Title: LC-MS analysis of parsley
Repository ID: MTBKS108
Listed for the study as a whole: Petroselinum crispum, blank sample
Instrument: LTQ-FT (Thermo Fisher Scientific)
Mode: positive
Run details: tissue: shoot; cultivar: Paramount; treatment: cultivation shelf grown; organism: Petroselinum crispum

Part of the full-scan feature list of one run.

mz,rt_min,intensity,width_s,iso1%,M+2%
471.150,42.68,4.2e4,4,-,-
640.717,42.70,1.4e5,10,53,-
614.334,42.70,1.1e5,13,-,-
691.121,42.70,8.5e4,13,-,-
1270.385,42.70,6.8e4,10,67,24
502.638,42.70,6.2e4,9,-,-
789.847,42.70,5.4e4,17,-,-
394.931,42.70,4.6e4,10,-,-
1382.194,42.70,4.6e4,14,-,-
614.345,42.73,9.6e4,12,-,-
691.135,42.73,7.7e4,10,-,-
789.866,42.73,4.7e4,16,-,-
611.161,42.73,4.3e4,14,-,-
411.129,42.75,8.2e4,13,19,-
629.148,42.75,5.3e4,19,30,-
645.112,42.75,4.5e4,17,-,-
393.118,42.77,5.2e4,14,-,-
1093.378,42.80,8.4e4,10,42,19
552.874,42.80,7.4e4,6,-,-
377.180,42.80,3.9e4,8,-,-
614.314,42.82,8.6e4,13,-,-
552.886,42.82,7.2e4,8,-,-
502.624,42.82,4.7e4,11,-,-
341.138,42.84,6.0e4,14,-,-
475.218,42.84,4.7e4,15,30,-
699.281,42.84,4.6e4,14,48,-
311.128,42.87,7.7e4,18,22,-
488.177,42.87,7.3e4,17,26,-
377.181,42.87,4.2e4,13,-,-
861.435,42.89,6.6e4,28,45,-
614.342,42.89,4.6e4,19,-,-
614.324,42.91,1.1e5,13,-,-
552.893,42.91,9.5e4,14,-,-
691.110,42.91,9.2e4,10,-,-
502.629,42.91,6.3e4,8,-,-
1127.637,42.91,5.4e4,42,-,-
394.926,42.91,4.7e4,17,-,-
1122.360,42.91,4.6e4,33,-,-
1105.760,42.91,4.0e4,13,-,-
552.912,42.94,4.3e4,11,-,-
1160.384,42.96,6.0e4,11,78,-
789.847,42.96,5.1e4,20,-,-
441.233,42.96,4.9e4,9,-,-
614.332,42.98,9.6e4,14,-,-
1105.772,42.98,4.9e4,20,-,-
695.249,42.98,4.7e4,12,37,-
691.126,43.01,8.4e4,14,-,-
552.905,43.01,8.1e4,20,-,-
502.639,43.01,5.1e4,13,-,-
1382.192,43.01,4.4e4,19,-,-
552.900,43.03,9.4e4,31,-,-
691.118,43.03,7.8e4,20,-,-
502.634,43.03,5.4e4,16,-,-
653.282,43.03,4.6e4,28,44,-
513.254,43.10,5.0e4,18,25,-
614.298,43.24,5.1e4,9,-,-
691.083,43.24,4.8e4,21,-,-
552.870,43.27,4.4e4,5,-,-
697.198,43.30,1.2e5,13,32,10
752.187,43.35,4.0e4,13,44,-
415.160,43.38,7.8e4,24,20,-
475.218,43.43,8.0e4,19,22,-
614.308,43.46,7.5e4,13,-,-
434.202,43.46,7.3e4,19,24,-
467.249,43.46,7.0e4,23,29,-
691.094,43.46,6.3e4,11,-,-
412.218,43.46,4.3e4,27,-,-
478.275,43.49,1.3e5,12,49,-
713.230,43.49,8.2e4,18,-,-
552.897,43.51,6.1e4,9,-,-
371.206,43.54,1.4e5,14,15,-
499.181,43.54,8.5e4,17,34,-
691.120,43.54,5.7e4,15,-,-
339.107,43.54,4.9e4,11,-,-
501.233,43.54,4.4e4,14,28,65
502.635,43.54,4.2e4,9,-,-
614.329,43.56,7.1e4,11,-,-
385.149,43.56,4.9e4,12,25,-
552.871,43.59,5.8e4,12,-,-
547.202,43.59,5.2e4,14,34,-
701.195,43.61,7.2e4,16,30,-
503.191,43.61,5.3e4,15,-,-
502.626,43.64,4.3e4,27,-,-
614.316,43.69,7.0e4,16,-,-
691.104,43.69,6.2e4,37,-,-
722.256,43.71,1.2e5,13,21,-
764.240,43.71,5.2e4,10,-,-
1064.327,43.73,9.8e4,13,53,22
734.265,43.73,7.9e4,14,34,-
552.878,43.73,6.1e4,13,-,-
691.088,43.73,5.9e4,28,-,-
502.618,43.73,4.1e4,10,-,-
859.419,43.78,4.5e4,13,38,-
516.201,43.85,8.9e4,24,25,-
423.129,43.85,5.0e4,17,27,-
539.343,43.88,4.6e4,26,34,-
614.280,43.90,5.1e4,8,-,-
552.849,43.90,3.9e4,13,-,-
611.234,43.93,4.4e4,34,41,-
513.254,43.96,4.4e4,16,-,-
